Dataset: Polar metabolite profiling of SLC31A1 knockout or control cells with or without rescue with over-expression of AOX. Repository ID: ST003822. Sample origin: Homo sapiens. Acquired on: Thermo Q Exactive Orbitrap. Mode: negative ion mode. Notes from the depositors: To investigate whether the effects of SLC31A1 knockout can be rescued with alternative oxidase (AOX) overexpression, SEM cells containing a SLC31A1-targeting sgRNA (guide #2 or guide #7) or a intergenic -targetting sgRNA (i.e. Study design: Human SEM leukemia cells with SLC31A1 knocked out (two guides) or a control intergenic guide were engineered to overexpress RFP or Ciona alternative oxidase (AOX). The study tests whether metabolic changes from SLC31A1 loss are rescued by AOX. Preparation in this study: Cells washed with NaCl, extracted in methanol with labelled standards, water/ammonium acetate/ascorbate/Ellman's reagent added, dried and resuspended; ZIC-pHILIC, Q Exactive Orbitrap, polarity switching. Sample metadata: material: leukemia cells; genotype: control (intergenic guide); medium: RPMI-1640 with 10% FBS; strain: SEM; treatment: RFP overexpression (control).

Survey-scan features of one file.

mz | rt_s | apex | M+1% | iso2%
461.908 | 178 | 4.6e5 | - | -
149.000 | 178 | 2.7e5 | - | -
186.005 | 178 | 2.0e5 | - | -
154.015 | 178 | 1.9e5 | - | -
398.003 | 178 | 1.6e5 | - | -
153.975 | 178 | 9.8e4 | - | -
259.046 | 178 | 8.0e4 | - | -
156.959 | 180 | 1.4e6 | - | -
123.008 | 180 | 4.6e5 | - | -
106.996 | 180 | 1.7e5 | - | -
279.045 | 180 | 1.4e5 | - | -
191.020 | 180 | 1.3e5 | - | -
153.959 | 180 | 1.2e5 | - | -
137.998 | 180 | 9.8e4 | - | -
142.999 | 180 | 8.0e4 | - | -
135.986 | 181 | 1.3e6 | - | -
179.056 | 181 | 2.7e5 | - | -
169.015 | 181 | 2.6e5 | - | -
152.983 | 181 | 2.3e5 | - | -
275.988 | 181 | 2.0e5 | - | -
179.004 | 181 | 1.8e5 | - | -
221.022 | 181 | 1.3e5 | - | -
164.036 | 181 | 1.3e5 | - | -
413.030 | 181 | 1.1e5 | - | -
142.051 | 181 | 1.1e5 | - | -
248.081 | 181 | 7.5e4 | - | -
138.986 | 183 | 1.5e6 | - | -
672.910 | 183 | 1.4e5 | - | -
877.873 | 183 | 1.2e5 | - | -
135.030 | 184 | 1.2e6 | - | -
117.019 | 184 | 1.1e6 | - | -
161.009 | 184 | 8.1e5 | - | -
133.995 | 184 | 4.6e5 | - | -
71.014 | 184 | 3.0e5 | - | -
448.921 | 184 | 2.9e5 | - | -
215.056 | 184 | 1.7e5 | - | -
174.997 | 184 | 1.7e5 | - | -
404.930 | 184 | 1.5e5 | - | -
199.961 | 184 | 1.4e5 | - | -
73.029 | 184 | 1.0e5 | - | -
230.995 | 184 | 8.5e4 | - | -
297.048 | 184 | 7.7e4 | - | -
426.891 | 186 | 5.6e5 | - | -
462.902 | 186 | 2.3e5 | - | -
552.936 | 186 | 1.6e5 | - | -
89.024 | 186 | 1.1e6 | - | -
366.979 | 186 | 8.8e5 | - | -
396.999 | 186 | 8.7e5 | - | -
367.971 | 186 | 6.3e5 | 14 | -
128.035 | 186 | 5.1e5 | - | -
151.005 | 186 | 5.1e5 | - | -
179.992 | 186 | 4.6e5 | - | -
155.976 | 186 | 3.7e5 | - | -
106.996 | 186 | 2.8e5 | - | -
177.997 | 186 | 2.2e5 | - | -
113.960 | 186 | 1.9e5 | - | -
185.028 | 186 | 1.8e5 | - | -
131.035 | 186 | 1.2e5 | - | -
287.997 | 186 | 7.8e4 | - | -
274.984 | 187 | 1.5e6 | - | -
229.954 | 187 | 5.2e5 | - | -
150.986 | 187 | 4.7e5 | - | -
178.984 | 187 | 4.0e5 | - | -
856.887 | 187 | 3.7e5 | - | -
171.030 | 187 | 2.6e5 | - | -
414.920 | 187 | 2.5e5 | - | -
145.051 | 187 | 1.6e5 | - | -
96.999 | 187 | 1.4e5 | - | -
141.020 | 187 | 1.3e5 | - | -
449.922 | 187 | 8.7e4 | - | -
184.953 | 189 | 4.8e5 | - | -
216.933 | 189 | 3.9e5 | - | -
184.969 | 189 | 3.8e5 | - | -
133.051 | 189 | 3.1e5 | - | -
137.036 | 189 | 2.2e5 | - | -
155.989 | 189 | 1.6e5 | - | -
294.969 | 189 | 1.3e5 | - | -
301.995 | 189 | 1.2e5 | - | -
325.020 | 189 | 1.2e5 | - | -
262.962 | 189 | 1.1e5 | - | -
854.889 | 190 | 1.5e6 | 42 | -
152.972 | 190 | 1.5e6 | - | -
167.989 | 190 | 6.4e5 | - | -
876.870 | 190 | 3.9e5 | - | -
87.045 | 190 | 3.3e5 | - | -
426.707 | 190 | 2.9e5 | - | -
125.997 | 190 | 2.2e5 | - | -
123.009 | 192 | 1.4e6 | - | -
430.930 | 192 | 9.8e5 | 23 | -
151.964 | 192 | 9.2e5 | - | -
153.007 | 192 | 8.8e5 | - | -
122.994 | 192 | 5.6e5 | - | -
139.989 | 192 | 5.4e5 | - | -
106.996 | 192 | 4.5e5 | - | -
145.015 | 192 | 4.3e5 | - | -
427.174 | 192 | 3.6e5 | - | -
106.736 | 192 | 3.4e5 | - | -
169.008 | 192 | 3.4e5 | - | -
108.995 | 192 | 2.8e5 | - | -
886.860 | 192 | 2.6e5 | - | -
